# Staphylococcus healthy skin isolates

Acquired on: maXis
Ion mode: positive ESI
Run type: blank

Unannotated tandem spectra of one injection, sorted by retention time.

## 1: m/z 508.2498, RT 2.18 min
Ion m/z | 95.057 | 120.084 | 195.075 | 213.085 | 217.138 | 233.065 | 243.072 | 244.087 | 244.171 | 246.145 | 247.116 | 252.096 | 275.132 | 334.053 | 391.208 | 393.219 | 419.201 | 420.192 | 456.264 | 506.233 | 506.337 | 508.251
height | 15 | 14 | 12 | 18 | 14 | 15 | 13 | 13 | 17 | 14 | 14 | 14 | 19 | 14 | 27 | 14 | 19 | 14 | 14 | 19 | 13 | 100

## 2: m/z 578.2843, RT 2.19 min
Ion m/z | 120.047 | 217.125 | 229.152 | 231.086 | 242.119 | 244.122 | 245.118 | 267.130 | 312.197 | 314.177 | 315.165 | 332.124 | 337.144 | 350.133 | 351.130 | 376.187 | 414.232 | 469.199 | 514.279 | 575.268 | 576.281 | 578.285
height | 14 | 8 | 36 | 7 | 6 | 10 | 10 | 8 | 11 | 12 | 9 | 7 | 6 | 40 | 8 | 10 | 7 | 10 | 10 | 27 | 9 | 100

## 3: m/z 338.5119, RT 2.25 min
Ion m/z | 84.078 | 102.059 | 104.051 | 110.071 | 120.076 | 129.104 | 139.115 | 147.114 | 155.126 | 186.099 | 217.135 | 226.137 | 226.159 | 231.121 | 240.134 | 244.168 | 245.139 | 245.164 | 248.150 | 250.114 | 266.163 | 310.665
height | 10 | 13 | 11 | 57 | 10 | 33 | 9 | 17 | 11 | 17 | 36 | 13 | 17 | 21 | 13 | 100 | 13 | 23 | 11 | 12 | 31 | 10

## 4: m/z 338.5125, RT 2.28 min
Ion m/z | 84.074 | 110.073 | 116.070 | 122.096 | 129.102 | 130.085 | 147.110 | 148.059 | 154.119 | 167.078 | 171.108 | 233.133 | 244.127 | 244.152 | 245.148 | 250.130 | 262.123 | 264.129 | 296.179 | 303.198 | 304.172 | 329.174
height | 26 | 89 | 39 | 24 | 67 | 60 | 51 | 26 | 24 | 24 | 30 | 40 | 82 | 100 | 30 | 28 | 27 | 27 | 27 | 25 | 31 | 24

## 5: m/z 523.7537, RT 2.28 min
Ion m/z | 198.094 | 199.106 | 201.135 | 208.146 | 211.099 | 213.116 | 217.115 | 218.123 | 229.113 | 230.128 | 244.092 | 245.115 | 247.112 | 259.140 | 314.170 | 329.107 | 331.213 | 373.184 | 471.205 | 509.201 | 521.259 | 523.756
height | 8 | 8 | 9 | 8 | 8 | 13 | 100 | 23 | 13 | 9 | 10 | 24 | 8 | 7 | 12 | 7 | 7 | 8 | 9 | 8 | 9 | 16

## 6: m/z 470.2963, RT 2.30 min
Ion m/z | 129.108 | 147.077 | 169.141 | 183.151 | 192.077 | 197.127 | 205.115 | 207.133 | 211.146 | 243.126 | 244.127 | 245.109 | 255.151 | 260.164 | 268.168 | 314.187 | 339.218 | 357.217 | 360.199 | 367.216 | 468.291 | 470.297
height | 8 | 23 | 12 | 14 | 8 | 15 | 8 | 8 | 31 | 9 | 15 | 11 | 8 | 8 | 11 | 8 | 8 | 21 | 9 | 10 | 13 | 100

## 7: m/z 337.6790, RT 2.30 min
Ion m/z | 84.080 | 110.074 | 116.071 | 130.049 | 136.076 | 143.118 | 144.120 | 147.078 | 171.114 | 172.118 | 217.138 | 223.100 | 226.118 | 227.104 | 233.128 | 244.088 | 244.130 | 245.102 | 245.132 | 261.123 | 268.170 | 299.208
height | 3 | 3 | 7 | 4 | 3 | 41 | 7 | 16 | 39 | 5 | 3 | 2 | 3 | 9 | 11 | 3 | 100 | 2 | 15 | 7 | 5 | 3

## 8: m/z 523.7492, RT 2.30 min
Ion m/z | 102.054 | 175.101 | 177.086 | 183.130 | 187.077 | 197.137 | 198.124 | 217.119 | 227.100 | 231.091 | 243.200 | 244.098 | 244.123 | 245.085 | 245.117 | 297.075 | 327.202 | 346.203 | 350.074 | 414.187 | 467.243 | 487.237
height | 10 | 9 | 9 | 12 | 8 | 8 | 8 | 100 | 16 | 13 | 10 | 17 | 10 | 9 | 23 | 8 | 8 | 8 | 9 | 8 | 9 | 9

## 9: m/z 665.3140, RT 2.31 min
Ion m/z | 185.089 | 201.121 | 203.104 | 204.106 | 207.114 | 229.119 | 230.127 | 244.133 | 300.156 | 326.174 | 346.126 | 366.160 | 420.121 | 435.223 | 436.233 | 463.218 | 464.224 | 468.196 | 475.177 | 555.755 | 663.345 | 665.308
height | 7 | 21 | 100 | 10 | 9 | 64 | 8 | 7 | 41 | 8 | 17 | 7 | 9 | 8 | 7 | 27 | 12 | 7 | 8 | 7 | 8 | 82

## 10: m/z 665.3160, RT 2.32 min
Ion m/z | 110.072 | 183.122 | 203.104 | 204.107 | 207.112 | 229.118 | 230.130 | 237.101 | 244.126 | 261.117 | 300.155 | 301.163 | 346.123 | 349.163 | 358.168 | 435.221 | 436.211 | 463.226 | 464.214 | 508.255 | 663.312 | 665.321
height | 9 | 11 | 100 | 8 | 8 | 26 | 9 | 6 | 9 | 13 | 30 | 8 | 7 | 8 | 8 | 12 | 8 | 20 | 10 | 6 | 12 | 69

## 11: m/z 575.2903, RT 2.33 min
Ion m/z | 115.088 | 186.123 | 191.064 | 201.122 | 211.153 | 213.121 | 217.116 | 223.117 | 235.112 | 245.085 | 248.123 | 282.073 | 314.169 | 323.132 | 331.141 | 331.164 | 354.132 | 363.177 | 428.217 | 429.193 | 471.237 | 575.285
height | 11 | 14 | 10 | 10 | 14 | 15 | 35 | 10 | 22 | 10 | 10 | 9 | 52 | 10 | 9 | 12 | 10 | 14 | 17 | 11 | 15 | 100

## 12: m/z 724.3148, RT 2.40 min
Ion m/z | 180.044 | 185.085 | 187.067 | 226.111 | 229.095 | 231.078 | 248.138 | 250.119 | 264.123 | 272.097 | 288.110 | 314.075 | 314.149 | 330.189 | 364.094 | 428.209 | 437.205 | 508.224 | 525.265 | 563.223 | 596.228 | 722.294
height | 47 | 57 | 50 | 58 | 62 | 52 | 44 | 44 | 51 | 45 | 49 | 46 | 63 | 49 | 43 | 63 | 92 | 48 | 96 | 46 | 57 | 100
